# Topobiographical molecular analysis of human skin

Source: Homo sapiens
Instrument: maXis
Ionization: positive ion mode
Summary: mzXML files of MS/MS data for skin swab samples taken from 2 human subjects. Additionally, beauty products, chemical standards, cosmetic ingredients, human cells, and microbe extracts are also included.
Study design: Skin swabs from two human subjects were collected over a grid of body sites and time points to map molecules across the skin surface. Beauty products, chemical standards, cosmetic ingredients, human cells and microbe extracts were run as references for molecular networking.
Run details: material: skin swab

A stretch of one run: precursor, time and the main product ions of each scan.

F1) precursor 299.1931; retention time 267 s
mass                  Relative intensity
297.3231              8.03
297.2306              6.35
289.2693              10.70
279.2283              7.36
276.2603              5.35
275.2567              36.45
266.2451              13.38
258.2439              23.41
257.2463              100.00
248.1167              7.03
240.2422              8.03
239.2357              14.38
236.2367              6.69
235.9067              7.36
227.9618              6.69
221.2311              5.35
219.1894              6.69
205.1971              6.35
201.1799              5.35
195.0612              6.69
177.1611              5.69
173.1485              7.03
163.1456              7.36
157.1222              7.03
141.0879              8.70
137.1329              8.36
123.1167              6.69
102.0644              6.35

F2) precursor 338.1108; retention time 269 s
mass                  Relative intensity
338.1084              100.00
275.2530              15.48
261.0364              22.61
239.2348              27.37
213.2259              23.81
152.9314              22.61
145.0618              22.61
134.0646              22.61

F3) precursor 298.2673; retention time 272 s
mass                  Relative intensity
276.2597              17.42
275.2590              22.22
268.9884              5.05
264.1647              5.30
261.0716              6.57
259.2618              7.32
259.0453              6.57
258.2489              11.87
257.2458              100.00
257.1289              5.05
255.2767              6.31
252.2079              7.07
247.2501              5.81
242.1527              5.30
240.2444              6.06
239.2373              12.12
237.2140              5.30
235.2018              4.80
210.1249              4.80
201.1785              5.81
169.1933              8.08
163.0816              4.80
158.9718              5.30
153.0838              5.30
142.0720              4.80
139.1393              4.80
131.1068              5.30
127.0769              5.30
125.1345              5.55
125.0989              5.55
123.1122              7.83
117.0928              4.80
105.0385              5.55
103.0742              11.36
98.1045               6.06
95.0836               4.80

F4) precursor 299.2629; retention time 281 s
mass                  Relative intensity
297.2169              5.25
285.2504              7.69
283.1823              16.09
276.2525              4.90
275.2550              29.37
259.2499              11.54
258.2505              38.82
257.2469              100.00
257.1446              8.39
240.2326              5.94
239.2356              20.28
233.2148              7.69
219.2048              5.59
188.1782              8.04
171.1357              11.89
163.1471              6.99
153.1599              6.64
153.1329              7.69
149.1318              8.39
143.1142              8.39
133.0626              6.99
126.0948              7.34
125.1278              6.64
124.1191              9.44
111.1124              6.99
109.0999              5.59
103.0762              12.24

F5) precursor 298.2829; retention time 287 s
mass                  Relative intensity
296.1861              4.71
279.2318              7.76
277.0764              4.47
276.2585              5.18
275.2560              29.42
263.2317              4.47
258.2475              12.94
257.2474              100.00
240.2411              12.71
239.2374              52.93
237.0961              5.88
224.9759              4.47
221.8615              4.71
221.2322              5.65
182.1535              4.47
165.1626              6.82
163.1603              4.47
145.1096              5.41
137.1344              5.65
123.1152              8.23
121.0998              4.71
117.9589              4.94
109.1004              4.71
97.0949               4.47
96.0867               5.18

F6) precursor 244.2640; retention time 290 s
mass                  Relative intensity
244.2619              100.00
226.2513              5.58
216.0892              9.41
204.9664              6.62
187.1650              8.01
180.0718              9.41
176.9797              7.67
165.1293              8.71
151.0782              9.06
120.0802              8.71
97.1008               6.62

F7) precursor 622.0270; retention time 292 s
mass                  Relative intensity
622.0288              100.00
620.3729              6.15
619.3426              13.53
619.2775              6.56
614.9990              9.42
609.7935              7.79
587.3315              7.79
582.1248              7.79
573.5985              10.66
566.3173              7.79
555.8202              8.61
541.0005              9.42
540.0037              17.21
530.1511              8.20
521.5253              9.84
457.9839              5.74
444.2182              10.25
415.9655              8.20
399.1328              8.61
398.1801              9.84
353.9601              7.79
299.1841              7.79
266.9315              9.42
243.2242              8.20
183.1019              10.66

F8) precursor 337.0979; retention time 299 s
mass                  Relative intensity
335.2061              66.69
335.1985              70.40
331.2086              100.00
279.1187              74.12
275.2657              81.49
238.2240              77.77
207.0925              74.12
117.0731              85.20

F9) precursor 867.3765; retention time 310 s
mass                  Relative intensity
769.0392              2.61
725.4025              2.75
482.9245              2.89
457.2523              2.75
456.1629              6.46
455.1650              17.75
454.1717              30.54
453.1665              100.00
452.0254              3.03
451.2829              2.48
449.2609              2.89
438.1992              2.61
437.1957              6.19
427.2981              2.61
424.3933              3.03
415.2085              2.34
409.2775              3.03
393.3091              2.34
365.1946              2.89
351.3316              3.30
302.9650              3.03
267.1133              2.75
184.0690              2.61
123.0791              2.75

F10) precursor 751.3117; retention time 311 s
mass                  Relative intensity
574.1605              7.17
566.1801              6.19
537.7636              6.84
519.3118              8.14
439.2010              16.61
438.1966              59.62
437.1920              100.00
415.2027              5.21
357.2218              6.19
349.2292              7.49
338.1060              6.84
337.0996              12.38
303.1187              5.21
268.1216              7.49
193.0366              6.19
148.0534              6.51
142.0791              6.84
91.0560               8.14

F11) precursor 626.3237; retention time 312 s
mass                  Relative intensity
626.3154              100.00
624.0202              53.98
623.0430              43.98
586.1805              40.00
559.8350              37.99
543.3337              37.99
524.9453              43.98
465.2929              41.99
437.1933              36.00
429.6770              41.99
337.1039              50.00
311.2959              37.99
307.9584              26.00
289.9425              27.99
247.9351              43.98
231.0853              41.99
227.1070              48.01
225.0831              40.00
193.0780              53.98
125.0922              37.99

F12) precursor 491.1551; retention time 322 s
mass                  Relative intensity
489.3057              2.80
489.2563              3.09
477.1054              2.21
476.1126              9.28
475.1055              14.88
454.1158              2.80
438.5374              2.94
389.0861              9.28
373.0556              3.39
372.0851              2.80
371.0771              14.58
350.2032              2.80
345.0654              2.06
337.1034              2.06
336.0932              6.19
335.1425              4.27
335.1004              14.58
334.7982              2.94
334.0954              100.00
333.2734              3.09
318.7733              3.39
267.0515              4.12
249.0406              7.51
245.0664              3.24
229.1219              2.94
216.0277              3.53
215.0203              2.21
204.0792              2.80
203.0694              3.09
197.0135              3.39
160.9896              2.36
150.0609              5.30
149.0593              17.82
107.0407              3.09
105.0328              16.93

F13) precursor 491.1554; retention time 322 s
mass                  Relative intensity
489.0909              2.47
477.1175              3.01
476.1059              5.05
475.3733              2.58
475.1565              2.04
475.1069              9.78
453.4463              2.26
432.1197              2.69
397.0933              2.04
390.0984              2.37
389.0875              4.30
371.0821              8.17
366.1257              2.58
345.0601              3.23
336.0983              2.15
335.0987              7.74
334.8326              2.58
334.0952              100.00
328.0548              2.04
326.1096              2.26
281.0708              2.47
267.0539              2.37
260.1790              2.37
257.2401              2.04
254.0675              2.04
250.0430              3.44
249.0447              3.01
247.0559              2.26
227.1218              2.26
223.9360              2.90
215.0219              2.15
174.0793              2.47
173.0081              2.04
150.0655              2.15
149.0597              13.33
105.0332              6.56

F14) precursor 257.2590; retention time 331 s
mass                  Relative intensity
241.9668              52.26
241.2185              38.62
240.2288              36.36
230.2457              54.52
210.9209              47.70
201.1852              47.70
197.1352              43.18
195.9144              45.44
187.1694              74.98
183.1743              43.18
181.1565              86.36
163.1525              47.70
159.1366              38.62
155.1421              50.00
153.1294              47.70
149.1323              52.26
145.1216              47.70
143.1057              38.62
139.1110              54.52
137.1319              56.82
135.1169              100.00
131.1040              45.44
125.0946              54.52
123.1165              47.70
121.1019              59.08
119.0843              59.08
117.0880              68.16
111.1166              47.70
111.0809              47.70
110.1066              59.08
109.0980              54.52
104.0828              45.44
103.0734              65.90
98.1044               43.18
95.0874               45.44

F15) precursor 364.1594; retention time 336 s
mass                  Relative intensity
364.1579              100.00
341.1249              9.86
299.1979              8.92
295.2321              9.39
285.2705              9.86
243.1033              8.92
193.1167              10.80
150.0219              14.56
122.0160              12.20
113.9703              12.68
105.0323              11.74

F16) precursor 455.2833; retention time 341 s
mass                  Relative intensity
455.2826              100.00
452.4877              5.83
439.3411              6.75
413.2659              6.44
409.1405              7.36
403.2941              6.44
401.7823              6.44
394.2263              6.13
391.1981              7.06
331.1483              7.36
322.0333              4.60
308.2688              5.83
303.2851              5.22
296.1894              4.91
286.2775              13.50
285.2707              4.29
278.1793              5.83
277.1458              5.52
273.2242              7.36
272.2194              5.83
267.1187              10.74
266.1133              17.18
258.2488              6.13
257.2466              11.66
257.1860              5.83
235.1107              6.44
234.9973              5.83
211.0913              6.44
195.2082              7.06
191.0775              7.98
189.0054              6.44
184.1039              6.44
147.0462              6.44

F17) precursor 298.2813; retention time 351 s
mass                  Relative intensity
279.2462              4.70
276.2560              10.66
275.2543              33.54
265.1348              5.96
259.2596              5.96
258.2515              21.01
257.2464              100.00
240.2843              6.59
239.2385              14.73
208.0950              7.53
204.9607              6.27
201.1840              6.59
177.1648              6.59
159.1372              7.53
140.1165              5.96
131.1090              9.72
125.1344              6.27
125.0966              7.53
123.1216              6.27
123.0835              8.47
117.0881              5.96
115.0745              8.47
113.1271              6.90
111.0789              5.96
103.0732              9.72
102.0403              6.27
95.0933               8.15

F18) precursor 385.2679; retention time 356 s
mass                  Relative intensity
385.2672              100.00
383.3233              8.72
383.2973              5.18
383.2475              5.45
365.8786              6.54
335.9377              5.72
305.7536              5.18
250.9967              5.99
247.2436              5.72
239.2375              5.45
214.1047              10.90
210.1132              5.18
197.0941              9.54
196.0942              36.52
163.1424              6.27
138.0877              21.25
133.0832              5.18

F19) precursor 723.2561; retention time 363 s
mass                  Relative intensity
721.4084              3.09
720.4516              4.51
602.0602              4.75
541.2965              3.80
419.2438              4.99
384.0993              7.84
383.3672              4.51
383.1531              5.22
383.1088              10.21
382.1109              26.37
381.2252              4.99
381.1089              100.00
365.1349              16.63
363.2856              5.22
327.0653              4.51
299.1494              5.70
283.1219              6.41
265.0828              5.22
238.2083              5.46
206.0007              5.46
164.0858              5.22
150.0631              4.75
123.0414              4.51
105.0360              3.33

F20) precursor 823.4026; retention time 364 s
mass                  Relative intensity
787.4607              5.52
581.3574              4.09
577.9874              4.09
557.8279              4.09
498.2531              4.09
497.0689              3.88
483.2596              10.43
482.2583              29.03
481.3353              3.88
481.2542              100.00
480.4241              4.09
480.1147              4.29
477.0180              3.88
385.1267              2.66
381.9091              5.93
368.1603              3.88
367.1445              3.68
366.1371              12.07
366.0993              3.88
365.1355              59.33
281.0751              4.50
270.1634              5.52
259.9547              4.09
169.2009              4.70
157.0698              3.88
129.9868              5.52

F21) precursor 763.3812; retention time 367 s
mass                  Relative intensity
760.2436              5.08
708.2632              4.24
631.3572              5.65
589.1348              5.93
586.6907              6.49
585.3239              5.37
437.0855              10.17
435.0754              5.65
425.0963              4.80
424.2406              3.96
423.2417              10.45
423.0930              6.78
422.2361              36.16
421.2314              100.00
419.0734              5.65
366.1452              14.40
365.1366              48.58
323.2796              5.93
322.1545              5.37
321.1376              9.89
320.1949              5.37
296.1141              5.93
283.2660              5.37
277.0729              6.78
265.0830              5.37
239.1300              5.93
239.1085              5.93
222.0627              5.65
221.0600              5.37
213.1125              5.65
198.0128              5.65
165.9734              7.63
163.0739              6.21
159.1397              5.93
148.9814              6.49
105.0344              7.06

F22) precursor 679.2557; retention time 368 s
mass                  Relative intensity
677.3864              4.22
661.0734              6.32
451.0197              6.02
443.2547              5.72
377.0329              5.72
366.1358              15.66
365.1331              100.00
339.1102              5.42
338.1142              5.42
337.1026              37.04
281.3185              5.72
235.1041              5.72
227.1519              5.72
227.1279              6.63
212.9847              6.32
203.1288              6.63
135.0076              6.32

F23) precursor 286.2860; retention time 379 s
mass                  Relative intensity
284.3304              100.00
284.2976              15.62
284.2693              11.46
283.0453              10.41
269.2623              14.58
248.2440              11.46
233.2210              9.90
228.2290              10.94
227.7397              16.67
221.2192              11.46
215.2103              12.50
191.1600              17.70
181.0900              20.83
180.0785              19.27
177.1635              9.38
129.0919              16.14
103.0744              21.88
97.0968               10.94

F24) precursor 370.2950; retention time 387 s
mass                  Relative intensity
370.2958              14.29
368.3434              14.29
327.2016              9.77
325.3362              11.27
324.3238              21.81
286.2755              24.81
251.0471              14.29
247.1311              17.29
229.1279              15.79
227.1284              100.00
189.1667              15.03
177.1252              14.29
165.0892              18.05
161.9030              18.79
161.1307              15.79
154.9342              14.29
133.0993              15.79
129.0522              20.31
128.1504              14.29
121.0666              15.79
119.0127              16.53
113.9618              14.29
101.0605              14.29

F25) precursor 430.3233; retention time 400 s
mass                  Relative intensity
430.3217              100.00
417.7795              14.71
391.1019              13.97
329.1845              16.18
318.8938              13.97
283.0918              14.71
263.2764              18.39
262.8862              14.71
234.1203              13.97
233.1189              36.77
217.1599              17.65
210.1160              16.18
166.0911              19.13
149.0201              15.45
144.0718              14.71
131.0793              17.65
121.0712              19.85

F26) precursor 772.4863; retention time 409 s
mass                  Relative intensity
772.4897              37.96
770.5165              18.98
770.0059              22.29
769.5121              30.42
766.7856              6.93
763.4673              6.32
760.9948              6.32
759.4315              6.93
740.4409              7.23
735.4774              6.02
730.9528              6.32
728.8925              7.83
709.6596              7.53
698.3968              10.85
609.3171              6.32
594.7653              6.63
582.7579              6.63
572.1041              7.23
569.3088              6.02
543.0323              6.02
525.2720              6.32
477.8520              6.63
468.2953              6.02
468.2264              6.32
463.2450              6.02
437.1894              6.32
423.2349              9.34
385.0159              6.32
337.1012              6.02
287.1541              6.02
284.2615              23.19
283.2604              100.00
245.1348              6.32
231.9807              6.02
221.1511              6.32
165.1190              8.44

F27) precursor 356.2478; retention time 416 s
mass                  Relative intensity
354.1780              30.24
349.8123              51.16
342.1904              48.84
331.2996              41.86
314.3034              60.48
313.2911              46.51
311.1973              51.16
308.0661              46.51
295.2914              48.84
281.1582              53.49
277.2919              48.84
276.2907              32.55
259.2621              86.07
201.1895              100.00
135.0837              46.51
129.0680              46.51
128.1593              53.49
105.0342              48.84
102.9500              46.51

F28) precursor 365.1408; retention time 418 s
mass                  Relative intensity
365.1355              100.00
363.2968              4.19
342.2052              6.43
340.1676              5.31
339.1741              7.54
321.1483              4.75
303.1510              4.47
251.0523              10.89
179.1763              6.15
145.0687              6.98
127.0499              6.43
119.0821              5.31
116.0019              7.26

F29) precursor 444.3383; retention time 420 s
mass                  Relative intensity
444.3394              100.00
442.4596              38.35
429.3746              23.29
414.2314              31.49
409.3416              26.03
389.8056              26.03
385.1640              27.39
381.3535              31.49
317.2097              27.39
271.1585              24.66
183.9717              26.03
173.0840              30.13

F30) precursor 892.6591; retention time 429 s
mass                  Relative intensity
892.6574              100.00
885.5689              7.06
885.0602              10.98
876.6265              5.88
875.6310              6.67
826.4081              7.84
806.6886              7.45
800.5339              7.84
717.1044              8.63
673.3420              8.63
603.0316              8.23
543.3194              7.84
437.2682              8.23
419.2276              8.63
311.2898              10.59
251.0817              8.63
177.1118              8.23
133.0878              7.45
117.0880              10.20

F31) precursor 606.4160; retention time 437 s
mass                  Relative intensity
606.4128              100.00
604.2330              7.35
604.0620              8.83
603.7228              26.10
603.4008              12.13
600.8773              7.72
600.3884              8.83
599.6867              8.45
598.9126              14.34
598.3876              16.17
598.0179              7.72
577.1125              7.72
571.9181              9.92
551.7676              7.72
523.2769              8.45
440.3500              7.72
435.1668              8.09
368.2820              8.45
312.2925              15.08
311.2932              13.23
284.2634              29.05
283.2621              88.23
262.1292              7.72
247.1746              8.45
243.1235              7.72
190.1249              9.19
169.0663              8.45
157.0821              9.92
133.0902              8.83
127.0722              7.35

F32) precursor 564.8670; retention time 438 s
mass                  Relative intensity
564.8644              74.66
563.1464              5.81
562.8890              36.99
562.3881              64.89
558.4194              5.58
557.3581              7.21
556.3514              16.75
555.8866              5.58
554.8767              10.70
554.3846              13.72
553.8702              27.69
529.5831              5.58
526.2939              5.35
442.8151              5.81
393.7645              6.74
391.1806              6.05
357.0298              5.35
347.1587              5.35
337.1157              5.81
331.1736              7.21
316.1942              6.28
285.2715              7.90
284.2652              23.25
283.2632              100.00
282.3463              6.51
275.2555              8.61
268.2646              5.58
177.1129              9.07
144.0790              6.98
99.0507               5.35

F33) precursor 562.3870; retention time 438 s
mass                  Relative intensity
562.3881              68.46
558.1329              5.55
556.8557              6.89
556.3478              27.78
555.6743              5.33
555.2479              4.67
554.8754              23.33
554.4752              6.00
554.3797              16.22
553.8697              49.78
540.5330              4.67
522.8605              5.33
500.1140              5.11
499.3585              4.89
481.8105              4.67
481.2455              7.33
463.2375              4.67
435.2198              6.89
434.7813              4.67
419.1258              5.33
391.1822              5.11
362.1951              7.33
341.1908              5.33
313.2604              4.67
312.3032              7.56
311.2991              5.33
284.2670              19.34
283.2621              100.00
282.2762              4.67
260.1148              5.11
177.1118              9.56
133.0837              10.67
129.0549              5.33
125.0610              6.22
113.0615              5.33
99.0460               4.67

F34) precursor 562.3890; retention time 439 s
mass                  Relative intensity
562.3871              100.00
560.6699              3.75
560.4223              6.65
560.3733              4.61
557.3530              7.17
556.8494              9.56
556.3540              10.07
556.0068              4.78
555.3365              7.17
554.8776              5.97
554.3737              18.43
553.8731              39.43
552.8741              4.61
515.2098              4.10
434.8142              3.75
426.6566              4.27
350.8132              3.58
315.6921              3.75
311.2933              5.46
289.9163              4.10
287.1414              5.80
284.2638              23.72
283.2617              57.86
281.2469              8.87
256.2715              3.75
256.1124              3.92
199.0967              3.92
175.0959              4.10
173.0760              3.92
155.0726              3.92
135.1183              3.92
133.0860              10.75
111.0473              3.75
99.0419               4.10

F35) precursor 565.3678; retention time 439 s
mass                  Relative intensity
565.3683              39.48
563.3868              13.24
562.8908              24.67
562.6696              7.28
562.3904              17.92
562.3129              5.19
557.3563              7.79
556.3455              14.28
555.2288              8.05
554.8775              7.28
554.3793              5.19
553.8688              13.50
553.3517              5.19
537.7997              5.98
437.2720              5.45
427.3304              6.49
403.2419              5.19
395.8659              5.19
391.2005              6.49
349.1692              5.45
338.7016              6.49
284.2654              19.48
283.2630              100.00
263.1440              6.23
240.1084              5.45
239.1635              7.01
220.2087              4.93
192.1782              5.19
177.1124              7.79
171.1407              7.01
137.1341              5.45
133.0877              7.01
116.0875              5.45
110.1023              5.71
105.0301              5.71
99.0430               10.65

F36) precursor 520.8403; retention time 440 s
mass                  Relative intensity
520.8380              88.67
518.8616              30.32
518.3604              33.15
513.3260              10.28
512.8265              14.65
512.3239              40.36
510.8516              8.74
510.3499              23.13
509.8488              19.02
485.2728              5.65
466.2146              6.68
456.8096              7.97
429.2148              5.91
409.8040              7.45
379.2779              11.82
372.8324              5.91
341.1722              5.91
289.1754              5.91
284.2668              25.20
283.2617              100.00
269.1379              7.71
261.1400              5.65
241.1315              6.94
221.2247              8.48
205.0002              6.17
189.0380              6.17
175.0971              6.94
144.0717              5.91
123.1186              6.17
93.0741               5.65

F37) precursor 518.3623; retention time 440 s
mass                  Relative intensity
518.3610              49.88
516.4037              7.09
516.0133              6.08
513.3307              9.88
512.8318              21.78
512.3242              19.24
511.3432              8.86
510.8525              10.63
510.5900              5.06
510.3474              15.44
509.8472              35.94
502.4329              6.33
401.2082              7.09
375.1971              5.57
347.1696              5.32
329.2173              7.59
321.1686              8.61
311.2919              5.57
309.1243              5.32
296.3532              5.82
293.6759              5.06
285.2702              7.59
285.1627              5.06
284.2643              15.70
283.2615              100.00
201.9798              5.06
191.1075              5.32
178.0973              6.08
177.0905              6.33
145.0744              6.58
123.0458              5.57

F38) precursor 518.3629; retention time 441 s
mass                  Relative intensity
518.3588              47.36
516.1805              7.37
515.3587              6.67
513.3297              11.93
512.3312              17.90
511.3360              7.72
510.8530              15.78
510.3381              27.03
509.8496              13.33
497.3476              10.17
460.2155              7.02
391.1866              6.67
385.7375              9.47
380.2940              8.42
379.2811              10.17
331.2076              6.67
315.1907              10.17
311.2533              7.02
285.2654              8.77
284.2611              15.09
283.2629              100.00
279.2179              6.67
274.1449              9.47
271.1869              6.67
270.1108              6.67
257.2495              7.37
197.9930              7.02
147.0461              7.02
145.0662              7.02
145.0111              6.67
133.0861              11.58
121.0667              8.42
103.0185              12.28
100.0556              8.07

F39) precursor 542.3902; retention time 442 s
mass                  Relative intensity
542.3882              100.00
540.4599              5.14
540.3879              6.00
539.3505              5.35
539.0082              5.57
537.8640              4.50
536.8646              7.07
536.4816              5.57
536.3563              10.71
534.8817              9.64
534.4160              4.93
534.3733              17.35
533.8765              26.34
531.8544              5.35
521.1883              5.14
519.1029              4.50
512.3164              4.50
507.5096              5.14
498.8028              4.93
496.8155              4.28
417.2714              4.71
412.9371              5.78
393.2987              4.71
325.2482              4.50
311.2859              4.71
284.2706              19.27
283.2621              77.54
144.0765              4.71
133.0889              7.28
131.0698              5.14
102.0682              4.50

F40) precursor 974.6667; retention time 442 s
mass                  Relative intensity
974.6581              82.13
959.6475              5.15
958.6519              9.97
957.6417              11.34
894.7266              6.87
808.0144              4.81
772.3274              7.21
665.1171              7.21
553.2768              7.56
391.1173              8.25
367.1840              4.47
334.7940              7.56
285.2663              4.81
284.2629              23.71
283.2622              100.00
142.0527              6.87
